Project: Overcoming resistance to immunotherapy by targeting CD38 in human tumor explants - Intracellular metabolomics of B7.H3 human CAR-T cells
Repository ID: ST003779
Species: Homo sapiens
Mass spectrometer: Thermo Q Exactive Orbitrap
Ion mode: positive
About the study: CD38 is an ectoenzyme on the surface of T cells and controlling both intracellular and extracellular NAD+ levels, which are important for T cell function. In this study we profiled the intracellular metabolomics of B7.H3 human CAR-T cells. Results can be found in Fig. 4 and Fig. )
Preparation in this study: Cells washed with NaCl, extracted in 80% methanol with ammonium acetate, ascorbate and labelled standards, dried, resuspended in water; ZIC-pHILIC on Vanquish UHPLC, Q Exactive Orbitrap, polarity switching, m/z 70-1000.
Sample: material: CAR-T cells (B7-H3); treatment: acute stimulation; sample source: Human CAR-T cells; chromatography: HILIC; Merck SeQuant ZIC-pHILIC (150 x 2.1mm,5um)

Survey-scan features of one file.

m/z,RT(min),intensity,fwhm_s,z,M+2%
149.082,0.20,2.5e6,6,-,-
193.109,0.20,2.2e6,6,-,-
175.098,0.20,1.6e6,6,-,-
220.120,0.20,1.5e6,6,-,-
217.120,0.20,1.4e6,5,-,-
150.103,0.20,1.4e6,6,-,-
164.093,0.20,1.4e6,6,-,-
202.109,0.20,1.2e6,6,-,-
209.104,0.20,1.2e6,5,-,-
191.093,0.20,1.2e6,6,-,-
176.093,0.20,1.1e6,6,-,-
232.120,0.20,1.1e6,5,-,-
161.082,0.20,1.1e6,6,-,-
164.082,0.20,1.1e6,6,-,-
197.104,0.20,1.1e6,6,-,-
205.109,0.20,1.0e6,6,-,-
218.104,0.20,9.1e5,6,-,-
178.098,0.20,8.6e5,6,-,-
216.125,0.20,8.3e5,5,-,-
189.114,0.20,8.0e5,6,-,-
141.066,0.20,7.7e5,6,-,-
236.114,0.20,7.7e5,6,-,-
234.135,0.20,7.7e5,6,-,-
219.099,0.20,7.6e5,6,-,-
204.125,0.20,7.2e5,6,-,-
259.130,0.20,6.7e5,6,-,-
233.115,0.20,6.6e5,5,-,-
246.135,0.20,6.2e5,6,-,-
222.135,0.20,6.1e5,4,-,-
187.098,0.20,6.1e5,6,-,-
162.103,0.20,5.9e5,5,-,-
248.115,0.20,5.8e5,4,-,-
221.104,0.20,5.7e5,6,-,-
238.130,0.20,5.5e5,5,-,-
245.115,0.20,5.5e5,5,-,-
180.113,0.20,5.1e5,6,-,-
192.088,0.20,5.0e5,6,-,-
229.120,0.20,4.8e5,6,-,-
182.104,0.20,4.8e5,6,-,-
194.093,0.20,4.8e5,6,-,-
262.130,0.20,4.8e5,4,-,-
277.141,0.20,4.5e5,4,-,-
180.077,0.20,4.4e5,5,-,-
235.131,0.20,4.3e5,6,-,-
261.146,0.20,4.3e5,5,-,-
198.099,0.20,4.2e5,4,-,-
203.104,0.20,4.1e5,5,-,-
221.115,0.20,3.9e5,4,-,-
241.120,0.20,3.9e5,6,-,-
121.076,0.20,3.9e5,6,-,-
226.130,0.20,3.9e5,4,-,-
235.119,0.20,3.8e5,6,-,-
201.114,0.20,3.5e5,6,-,-
176.082,0.20,3.5e5,6,-,-
218.140,0.20,3.3e5,8,-,-
166.109,0.20,3.2e5,6,-,-
198.124,0.20,3.1e5,6,-,-
227.114,0.20,3.1e5,5,-,-
209.140,0.20,3.1e5,6,-,-
205.120,0.20,3.1e5,5,-,-
152.082,0.22,2.1e6,6,-,-
155.093,0.22,2.0e6,5,-,-
170.093,0.22,1.9e6,5,-,-
128.082,0.22,1.8e6,6,-,-
156.077,0.22,1.8e6,5,-,-
167.093,0.22,1.8e6,6,-,-
169.109,0.22,1.7e6,5,-,-
145.097,0.22,1.6e6,5,-,-
139.098,0.22,1.6e6,5,-,-
123.067,0.22,1.6e6,6,-,-
181.109,0.22,1.5e6,6,-,-
117.066,0.22,1.5e6,5,-,-
194.104,0.22,1.4e6,5,-,-
138.103,0.22,1.4e6,6,-,-
165.077,0.22,1.4e6,6,-,-
168.113,0.22,1.3e6,6,-,-
144.113,0.22,1.3e6,5,-,-
165.114,0.22,1.3e6,6,-,-
141.077,0.22,1.3e6,6,-,-
208.120,0.22,1.3e6,5,-,-
115.087,0.22,1.3e6,6,-,-
178.109,0.22,1.2e6,5,-,-
142.098,0.22,1.1e6,5,-,-
177.114,0.22,1.1e6,6,-,-
206.104,0.22,1.1e6,6,-,-
153.114,0.22,1.0e6,6,-,-
183.088,0.22,9.9e5,6,-,-
131.082,0.22,9.8e5,5,-,-
184.108,0.22,9.3e5,6,-,-
195.088,0.22,8.9e5,6,-,-
142.061,0.22,8.6e5,6,-,-
192.125,0.22,8.6e5,5,-,-
182.093,0.22,8.4e5,6,-,-
195.125,0.22,8.3e5,5,-,-
124.051,0.22,7.9e5,5,-,-
188.093,0.22,7.8e5,6,-,-
143.082,0.22,7.6e5,6,-,-
211.119,0.22,7.6e5,5,-,-
158.093,0.22,7.4e5,6,-,-
223.119,0.22,7.4e5,5,-,-
129.103,0.22,7.1e5,5,-,-
177.077,0.22,7.1e5,6,-,-
247.131,0.22,7.0e5,5,-,-
116.082,0.22,6.8e5,6,-,-
183.124,0.22,6.5e5,5,-,-
172.108,0.22,6.4e5,5,-,-
224.115,0.22,6.1e5,5,-,-
180.088,0.22,6.1e5,6,-,-
171.088,0.22,5.8e5,5,-,-
250.130,0.22,5.4e5,5,-,-
155.082,0.22,5.2e5,6,-,-
199.119,0.22,5.1e5,6,-,-
185.104,0.22,5.1e5,5,-,-
196.120,0.22,5.1e5,5,-,-
152.093,0.22,5.0e5,5,-,-
196.109,0.22,5.0e5,5,-,-
210.099,0.22,4.9e5,5,-,-
219.124,0.22,4.8e5,5,-,-
222.099,0.22,4.8e5,5,-,-
156.113,0.22,4.7e5,6,-,-
181.072,0.22,4.6e5,5,-,-
146.093,0.22,4.5e5,5,-,-
204.088,0.22,4.4e5,5,-,-
244.120,0.22,4.4e5,6,-,-
273.146,0.22,4.4e5,4,-,-
207.088,0.22,4.4e5,6,-,-
251.125,0.22,4.2e5,5,-,-
186.088,0.22,4.1e5,4,-,-
263.125,0.22,4.0e5,5,-,-
271.130,0.22,4.0e5,5,-,-
113.082,0.22,4.0e5,6,-,-
212.115,0.22,4.0e5,5,-,-
169.072,0.22,4.0e5,6,-,-
275.125,0.22,4.0e5,5,-,-
231.136,0.22,4.0e5,5,-,-
230.104,0.22,3.9e5,5,-,-
217.109,0.22,3.8e5,5,-,-
234.099,0.22,3.7e5,5,-,-
225.135,0.22,3.6e5,5,-,-
243.135,0.22,3.5e5,6,-,-
203.093,0.22,3.5e5,6,-,-
228.124,0.22,3.5e5,6,-,-
152.119,0.22,3.3e5,5,-,-
249.146,0.22,3.3e5,5,-,-
225.099,0.22,3.3e5,5,-,-
215.104,0.22,3.2e5,5,-,-
257.115,0.22,3.2e5,5,-,-
264.146,0.22,3.1e5,6,-,-
260.115,0.22,3.0e5,6,-,-
265.141,0.22,3.0e5,6,-,-
191.130,0.22,3.0e5,5,-,-
119.082,0.30,1.1e6,11,-,-
193.109,0.35,2.1e6,6,-,-
155.093,0.35,1.8e6,6,-,-
220.120,0.35,1.6e6,6,-,-
217.120,0.35,1.6e6,6,-,-
169.109,0.35,1.4e6,7,-,-
206.104,0.35,1.4e6,6,-,-
208.120,0.35,1.4e6,6,-,-
177.114,0.35,1.3e6,6,-,-
194.104,0.35,1.2e6,6,-,-
197.104,0.35,1.1e6,6,-,-
161.082,0.35,1.1e6,6,-,-
232.120,0.35,1.1e6,6,-,-
205.109,0.35,1.1e6,6,-,-
218.104,0.35,1.0e6,6,-,-
209.104,0.35,9.8e5,6,-,-
182.093,0.35,9.5e5,6,-,-
184.108,0.35,8.7e5,6,-,-
259.130,0.35,8.4e5,6,-,-
234.135,0.35,8.4e5,6,-,-
219.099,0.35,8.3e5,6,-,-
124.051,0.35,8.0e5,6,-,-
216.125,0.35,7.8e5,6,-,-
236.114,0.35,7.6e5,6,-,-
246.135,0.35,7.6e5,5,-,-
192.125,0.35,7.4e5,6,-,-
204.125,0.35,7.3e5,6,-,-
195.125,0.35,7.2e5,6,-,-
211.119,0.35,7.0e5,6,-,-
158.093,0.35,6.8e5,6,-,-
233.115,0.35,6.7e5,6,-,-
183.124,0.35,6.7e5,7,-,-
247.130,0.35,6.6e5,6,-,-
245.115,0.35,6.6e5,6,-,-
223.119,0.35,6.5e5,6,-,-
244.119,0.35,6.1e5,6,-,-
222.135,0.35,6.1e5,6,-,-
250.130,0.35,5.9e5,6,-,-
229.120,0.35,5.8e5,6,-,-
214.109,0.35,5.8e5,6,-,-
224.115,0.35,5.6e5,6,-,-
222.099,0.35,5.5e5,6,-,-
273.146,0.35,5.4e5,6,-,-
238.130,0.35,5.4e5,6,-,-
196.120,0.35,5.2e5,6,-,-
271.130,0.35,5.1e5,20,-,-
196.108,0.35,5.1e5,7,-,-
121.076,0.35,5.1e5,6,-,-
221.104,0.35,5.0e5,6,-,-
